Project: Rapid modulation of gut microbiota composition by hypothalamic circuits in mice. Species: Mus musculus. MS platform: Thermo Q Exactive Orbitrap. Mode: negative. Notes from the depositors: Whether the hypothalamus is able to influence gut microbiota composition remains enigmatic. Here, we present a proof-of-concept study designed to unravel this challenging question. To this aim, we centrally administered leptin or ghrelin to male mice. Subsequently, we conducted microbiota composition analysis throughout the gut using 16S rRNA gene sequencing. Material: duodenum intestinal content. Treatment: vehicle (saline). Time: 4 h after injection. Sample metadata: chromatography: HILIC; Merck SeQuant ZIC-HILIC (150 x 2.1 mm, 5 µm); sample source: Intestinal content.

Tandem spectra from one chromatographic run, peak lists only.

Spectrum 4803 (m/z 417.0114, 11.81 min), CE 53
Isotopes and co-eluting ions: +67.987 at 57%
84.046 41
91.992 54
127.053 59
135.152 36
145.064 100
152.047 39
200.181 36

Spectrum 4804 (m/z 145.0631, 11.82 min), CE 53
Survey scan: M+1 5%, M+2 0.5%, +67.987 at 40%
57.088 30
58.281 37
69.847 32
78.169 31
87.618 31
102.057 100
128.038 41

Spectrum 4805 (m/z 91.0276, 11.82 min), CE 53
52.081 96
57.895 100

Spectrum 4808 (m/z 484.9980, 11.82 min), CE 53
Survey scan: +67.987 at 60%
66.158 19
77.532 25
80.840 21
91.992 100
107.652 24
125.678 26
145.063 81
190.526 22
213.699 24

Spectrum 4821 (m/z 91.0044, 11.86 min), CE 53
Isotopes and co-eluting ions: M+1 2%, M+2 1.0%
51.968 70
52.954 77
53.893 88
54.937 74
55.948 81
59.087 87
59.970 87
64.081 98
67.916 91
67.919 81
73.107 100
74.090 87
74.907 76
75.076 88
76.005 78
77.015 82
79.869 91
83.015 78
85.981 76
85.987 88

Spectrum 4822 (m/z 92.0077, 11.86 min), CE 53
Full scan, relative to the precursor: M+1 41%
51.639 100
54.403 82
63.703 91

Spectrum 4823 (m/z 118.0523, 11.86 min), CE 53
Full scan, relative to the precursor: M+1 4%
52.968 5
72.009 40
74.025 100
91.990 7
118.053 38

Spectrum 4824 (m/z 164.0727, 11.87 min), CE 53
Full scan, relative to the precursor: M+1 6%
56.744 38
66.426 52
83.151 45
83.246 56
106.184 46
113.326 52
116.086 58
127.508 49
147.047 100
164.073 79

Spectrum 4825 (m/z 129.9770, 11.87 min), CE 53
52.964 4
61.988 100
87.038 5
88.041 12
91.989 7

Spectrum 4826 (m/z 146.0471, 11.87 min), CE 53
56.059 33
78.013 35
90.117 38
91.990 60
97.117 37
102.057 100
128.037 61
146.047 45

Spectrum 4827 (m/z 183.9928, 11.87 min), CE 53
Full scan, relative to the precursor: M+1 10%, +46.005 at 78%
55.063 13
68.996 100
69.999 57
113.990 21
120.972 15
133.913 15
135.052 16
145.132 15
175.930 16

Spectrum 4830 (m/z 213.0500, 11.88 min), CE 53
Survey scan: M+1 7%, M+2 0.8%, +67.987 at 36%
58.023 29
79.958 100
91.989 59
146.066 49

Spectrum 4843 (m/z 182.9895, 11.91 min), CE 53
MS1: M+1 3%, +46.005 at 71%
68.996 100
112.987 24

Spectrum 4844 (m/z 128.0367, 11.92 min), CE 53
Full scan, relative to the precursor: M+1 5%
76.995 9
91.993 15
125.923 12
128.037 100

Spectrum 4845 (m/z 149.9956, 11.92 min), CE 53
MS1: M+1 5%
73.894 51
91.991 100
125.158 62
149.996 70

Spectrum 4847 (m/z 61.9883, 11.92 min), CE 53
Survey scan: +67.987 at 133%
61.988 100

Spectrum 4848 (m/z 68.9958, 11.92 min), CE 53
50.678 89
51.032 79
51.301 98
52.032 87
53.080 95
53.854 91
55.551 89
56.387 91
56.441 100
59.313 91
59.610 97
60.066 80
61.233 93
63.869 94
65.826 92
67.010 96
67.078 84

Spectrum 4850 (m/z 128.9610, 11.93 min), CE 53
84.944 100
91.990 89
95.122 56
118.097 59

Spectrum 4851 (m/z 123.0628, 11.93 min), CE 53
55.825 61
60.376 46
60.838 43
77.029 100
93.384 47
119.706 49

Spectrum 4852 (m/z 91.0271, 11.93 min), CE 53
59.802 100

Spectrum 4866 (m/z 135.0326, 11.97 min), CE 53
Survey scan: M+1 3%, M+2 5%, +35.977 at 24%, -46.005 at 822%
65.015 40
66.010 16
89.025 35
92.026 100
135.033 75

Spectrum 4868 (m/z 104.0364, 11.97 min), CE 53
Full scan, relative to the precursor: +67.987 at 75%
72.009 58
74.025 100
91.992 7
104.037 50

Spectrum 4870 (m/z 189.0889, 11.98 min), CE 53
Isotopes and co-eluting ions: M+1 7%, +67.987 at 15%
61.988 100
74.025 8
97.042 12
101.074 8
145.063 21
159.964 7
171.832 6

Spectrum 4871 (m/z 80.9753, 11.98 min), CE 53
51.099 89
56.214 94
65.120 100
74.985 92

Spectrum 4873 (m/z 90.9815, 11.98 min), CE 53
51.701 98
82.487 100

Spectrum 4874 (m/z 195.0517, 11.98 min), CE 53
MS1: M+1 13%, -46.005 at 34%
75.009 100
79.958 75
91.991 89
195.049 83

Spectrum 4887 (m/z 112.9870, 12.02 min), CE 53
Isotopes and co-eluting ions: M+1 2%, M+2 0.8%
50.934 1
68.996 100
84.992 2
112.987 4

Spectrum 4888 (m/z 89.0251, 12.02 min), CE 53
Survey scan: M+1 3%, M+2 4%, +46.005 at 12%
50.309 1
52.353 1
53.269 1
56.202 2
60.519 1
71.014 3
87.010 2
89.025 100

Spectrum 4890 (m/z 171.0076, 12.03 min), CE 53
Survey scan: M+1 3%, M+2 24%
78.959 100
96.970 3
171.008 3

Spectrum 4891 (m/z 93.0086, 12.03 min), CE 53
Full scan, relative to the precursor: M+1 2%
62.952 83
89.794 100

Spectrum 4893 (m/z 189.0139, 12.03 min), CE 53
52.011 4
61.988 100
74.025 10
91.991 5
97.041 5
101.073 11
145.063 14
172.920 5

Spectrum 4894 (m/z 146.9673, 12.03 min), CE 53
61.988 100
62.665 4
80.170 5
91.992 5

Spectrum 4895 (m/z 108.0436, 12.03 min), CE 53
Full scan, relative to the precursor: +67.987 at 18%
52.971 11
60.903 13
61.988 15
63.963 100
75.013 42
77.029 74
78.899 14
91.994 22
108.044 26

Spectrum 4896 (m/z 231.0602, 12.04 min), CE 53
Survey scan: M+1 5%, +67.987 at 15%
68.996 47
72.009 29
74.025 100
91.992 28
104.036 33
121.070 28
150.921 26
178.946 30

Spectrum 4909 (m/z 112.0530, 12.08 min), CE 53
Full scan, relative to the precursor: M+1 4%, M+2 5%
54.451 3
60.186 3
63.736 3
67.470 3
70.933 3
72.235 3
74.309 3
112.053 100

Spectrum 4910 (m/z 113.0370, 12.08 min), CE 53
68.996 100
84.991 2

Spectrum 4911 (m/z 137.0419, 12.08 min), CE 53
50.044 15
59.012 16
74.024 19
91.990 39
92.048 100
109.945 18
119.019 26
137.042 63

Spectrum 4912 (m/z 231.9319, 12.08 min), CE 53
50.627 16
66.597 15
73.819 15
91.992 28
99.927 100
116.930 18
143.451 16
191.329 17

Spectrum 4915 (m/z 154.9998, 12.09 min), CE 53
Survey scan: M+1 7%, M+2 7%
55.019 93
56.992 83
57.393 85
65.856 81
86.740 93
109.176 100
117.727 89

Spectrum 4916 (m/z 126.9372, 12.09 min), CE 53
50.334 24
50.433 24
54.585 36
80.982 34
82.247 32
82.947 100
84.617 31
89.332 28
90.588 35
102.522 38
115.899 36
